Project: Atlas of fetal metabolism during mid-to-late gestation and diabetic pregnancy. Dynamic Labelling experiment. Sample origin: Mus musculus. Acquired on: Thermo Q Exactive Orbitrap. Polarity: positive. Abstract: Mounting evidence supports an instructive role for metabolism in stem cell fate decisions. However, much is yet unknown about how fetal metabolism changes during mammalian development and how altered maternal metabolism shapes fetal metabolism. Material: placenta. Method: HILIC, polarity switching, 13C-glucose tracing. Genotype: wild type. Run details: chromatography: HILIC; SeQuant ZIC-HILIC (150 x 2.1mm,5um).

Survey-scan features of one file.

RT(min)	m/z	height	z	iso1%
8.13	408.2328	4.2e4	-	-
8.13	166.0627	2.8e4	-	-
8.13	163.0600	2.7e4	-	-
8.13	417.1416	2.2e4	-	-
8.13	576.1909	2.2e4	-	-
8.13	173.0809	2.1e4	-	-
8.13	71.0726	1.9e4	-	-
8.19	548.1700	7.5e4	-	-
8.19	184.1005	6.7e4	-	-
8.19	298.0960	6.4e4	-	-
8.19	518.1285	6.1e4	-	-
8.19	146.9816	6.0e4	-	-
8.19	351.2114	5.7e4	-	-
8.19	184.2729	2.6e4	-	-
8.19	80.9731	2.4e4	-	-
8.19	113.1092	1.3e4	-	-
8.24	284.0316	5.7e4	-	-
8.24	204.1224	4.0e4	-	-
8.24	198.0366	3.7e4	-	-
8.24	504.1778	2.7e4	-	-
8.24	361.0735	2.5e4	-	-
8.24	141.1133	1.8e4	-	-
8.24	158.1173	1.4e4	-	-
8.29	74.0242	1.0e5	-	-
8.29	238.0913	8.0e4	-	-
8.29	147.0302	7.5e4	-	-
8.29	263.0489	7.2e4	-	-
8.29	195.0021	6.8e4	-	-
8.29	260.0734	6.6e4	-	-
8.29	476.1599	6.3e4	-	-
8.29	184.0466	6.0e4	-	-
8.29	178.0083	4.8e4	-	-
8.29	271.0349	4.5e4	-	-
8.29	271.1028	4.3e4	-	-
8.29	345.1044	4.0e4	-	-
8.29	186.1592	3.9e4	-	-
8.29	157.0605	3.5e4	-	-
8.29	366.0236	2.7e4	-	-
8.29	457.1673	2.4e4	-	-
8.29	132.1018	1.7e4	-	-
